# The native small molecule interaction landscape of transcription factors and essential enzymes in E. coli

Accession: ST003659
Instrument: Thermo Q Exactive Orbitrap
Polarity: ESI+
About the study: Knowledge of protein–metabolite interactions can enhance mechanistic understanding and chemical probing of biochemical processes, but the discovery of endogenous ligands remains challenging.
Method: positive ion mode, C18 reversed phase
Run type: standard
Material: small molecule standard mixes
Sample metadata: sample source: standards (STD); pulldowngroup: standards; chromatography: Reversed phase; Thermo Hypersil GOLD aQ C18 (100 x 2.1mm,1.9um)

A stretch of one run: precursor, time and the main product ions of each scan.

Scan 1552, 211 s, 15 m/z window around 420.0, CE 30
57.0707,410 | 71.0861,999 | 85.1016,517 | 91.0547,182 | 127.1483,200 | 149.0234,929 | 150.0267,98 | 275.1631,112 | 336.8013,128 | 381.8002,150

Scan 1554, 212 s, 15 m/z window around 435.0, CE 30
51.9408,992 | 58.9611,696 | 71.0861,693 | 89.0606,733 | 91.0546,951 | 98.9845,912 | 123.0805,916 | 133.0858,754 | 336.8040,999 | 381.8030,762

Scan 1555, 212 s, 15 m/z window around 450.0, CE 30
71.0861,234 | 91.0544,234 | 149.0231,781 | 226.8958,208 | 271.0604,253 | 336.8021,320 | 428.1333,999 | 429.1342,239 | 445.1604,631 | 446.1631,222

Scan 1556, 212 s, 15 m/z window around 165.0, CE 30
72.9377,558 | 84.9602,999 | 90.9481,812 | 104.9636,588 | 105.0701,464 | 122.9739,544 | 132.9585,749 | 135.0803,742 | 163.0388,451 | 163.0751,866

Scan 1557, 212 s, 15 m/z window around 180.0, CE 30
103.0545,210 | 107.0494,999 | 117.0701,99 | 121.0649,370 | 131.0492,123 | 135.0804,229 | 148.0517,163 | 149.0598,228 | 150.9511,121 | 163.0752,407

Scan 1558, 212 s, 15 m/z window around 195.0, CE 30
71.0861,361 | 74.0970,604 | 84.9601,391 | 89.0602,592 | 99.0808,279 | 132.9584,292 | 135.0440,716 | 157.0648,329 | 189.1268,297 | 194.1174,999

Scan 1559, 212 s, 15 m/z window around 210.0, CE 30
71.0862,387 | 72.9378,306 | 91.0547,999 | 95.0496,340 | 109.0650,612 | 111.0807,442 | 119.0856,384 | 189.1272,580 | 203.1065,353 | 207.1376,783

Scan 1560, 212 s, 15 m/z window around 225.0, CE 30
58.0659,228 | 91.0546,302 | 93.0703,498 | 95.0494,349 | 117.0700,272 | 141.0003,284 | 165.0546,450 | 173.0595,238 | 222.1119,287 | 224.1279,999

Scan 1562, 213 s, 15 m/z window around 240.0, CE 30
58.0659,999 | 81.0704,230 | 84.0813,95 | 84.9602,363 | 89.0602,97 | 91.0546,105 | 102.9705,87 | 123.1169,276 | 218.8679,85 | 226.8934,230

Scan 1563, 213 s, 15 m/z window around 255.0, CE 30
55.0186,82 | 91.0547,999 | 92.0580,78 | 107.0494,58 | 108.0810,224 | 121.0649,62 | 149.0596,77 | 161.0596,33

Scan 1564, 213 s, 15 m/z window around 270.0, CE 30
51.9408,70 | 57.0706,49 | 69.0705,78 | 71.0862,48 | 84.9602,63 | 91.0547,999 | 92.0582,51 | 218.8682,136 | 267.1206,71 | 270.1485,214

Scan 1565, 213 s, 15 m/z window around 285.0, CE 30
51.9407,405 | 69.0705,325 | 81.0704,506 | 89.0603,350 | 91.0546,999 | 95.0860,393 | 218.8681,787 | 259.0964,326 | 278.1147,959 | 283.2630,712

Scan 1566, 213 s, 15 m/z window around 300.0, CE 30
81.0705,222 | 91.0547,526 | 119.0857,999 | 203.1071,253 | 208.8827,192 | 218.8685,364 | 226.8934,436 | 236.8771,357 | 254.8885,329 | 268.9037,348

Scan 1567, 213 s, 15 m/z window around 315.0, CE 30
55.0549,95 | 84.9600,89 | 91.0546,999 | 93.0369,91 | 119.0856,462 | 163.0386,87 | 203.1063,128 | 232.1120,384 | 310.0526,125 | 314.1903,405

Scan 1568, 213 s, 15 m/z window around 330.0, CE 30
91.0546,179 | 119.0493,100 | 137.0596,622 | 151.0752,999 | 152.0786,108 | 165.0911,87 | 188.0833,76 | 203.1064,399 | 327.1584,376 | 328.1617,89

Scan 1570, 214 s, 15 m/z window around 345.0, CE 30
58.0659,864 | 91.0538,295 | 93.0371,314 | 137.0596,498 | 151.0389,390 | 165.0908,197 | 221.1168,232 | 329.3232,243 | 342.2635,999 | 343.2670,200

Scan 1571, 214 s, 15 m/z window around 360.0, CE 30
91.0546,999 | 105.0699,111 | 137.0598,721 | 151.0753,365 | 167.0706,193 | 195.1009,113 | 203.1058,274 | 310.0526,214 | 327.1598,189 | 328.0639,132

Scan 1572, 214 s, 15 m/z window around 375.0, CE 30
51.9408,57 | 91.0546,999 | 92.0581,70 | 112.1120,60 | 123.0809,72 | 129.0547,66 | 209.8928,56 | 240.1025,145 | 268.1337,213 | 374.1726,66

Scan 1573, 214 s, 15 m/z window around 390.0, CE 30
71.0863,74 | 84.0811,56 | 91.0547,999 | 112.1123,171 | 149.0231,441 | 167.0343,60 | 292.0407,64 | 310.0529,223 | 328.0636,95 | 388.0653,87

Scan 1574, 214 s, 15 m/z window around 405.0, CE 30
51.9407,199 | 83.0497,155 | 91.0547,999 | 127.0375,159 | 137.0594,170 | 191.1178,350 | 194.9734,173 | 287.8302,172 | 367.8181,158 | 398.1584,243

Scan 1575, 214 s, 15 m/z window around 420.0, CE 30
57.0707,377 | 71.0862,969 | 85.1016,559 | 91.0548,267 | 127.1483,229 | 149.0231,999 | 150.0274,91 | 310.0533,112 | 336.8010,129 | 381.8003,171

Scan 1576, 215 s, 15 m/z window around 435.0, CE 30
51.9408,200 | 55.0551,196 | 58.9613,222 | 91.0545,999 | 137.0591,194 | 226.8941,238 | 226.9499,181 | 310.0523,228 | 314.1268,186 | 336.8030,328

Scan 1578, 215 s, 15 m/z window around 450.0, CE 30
69.0341,325 | 86.0971,290 | 91.0545,745 | 124.9697,286 | 149.0229,825 | 310.0534,436 | 336.8040,348 | 384.0671,305 | 428.1331,999 | 445.1618,859

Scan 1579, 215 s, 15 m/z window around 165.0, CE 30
72.9378,437 | 84.9602,999 | 90.9481,660 | 104.9636,571 | 109.0650,335 | 122.9740,537 | 132.9586,711 | 133.0647,342 | 150.9689,339 | 163.0389,476

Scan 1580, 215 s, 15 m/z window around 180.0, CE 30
79.0218,270 | 107.0493,999 | 121.0649,367 | 132.9587,254 | 134.9561,364 | 150.9510,614 | 152.9665,372 | 159.0132,302 | 163.0752,423 | 168.9615,327

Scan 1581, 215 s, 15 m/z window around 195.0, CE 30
74.0970,424 | 81.0704,208 | 84.9604,199 | 89.0601,402 | 91.0547,174 | 93.0370,179 | 135.0439,458 | 157.0647,215 | 193.1199,999 | 194.1174,742

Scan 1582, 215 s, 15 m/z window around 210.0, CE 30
71.0862,469 | 91.0546,951 | 95.0496,617 | 119.0855,529 | 141.0003,846 | 158.0269,619 | 188.0829,542 | 189.1273,702 | 203.1063,999 | 207.1379,819

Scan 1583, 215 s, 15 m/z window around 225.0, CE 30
58.0658,232 | 91.0546,319 | 93.0702,472 | 95.0496,348 | 121.0648,221 | 141.0004,295 | 165.0546,410 | 219.0470,230 | 222.1122,271 | 224.1278,999

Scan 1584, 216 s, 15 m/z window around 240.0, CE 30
58.0659,999 | 81.0704,257 | 84.9602,192 | 89.0602,105 | 91.0546,183 | 123.1168,278 | 140.1431,79 | 208.8828,80 | 218.8687,74 | 226.8935,222

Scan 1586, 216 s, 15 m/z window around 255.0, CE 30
55.0186,89 | 91.0547,999 | 92.0580,76 | 107.0494,55 | 108.0810,261 | 121.0648,64 | 149.0596,74 | 161.0597,36
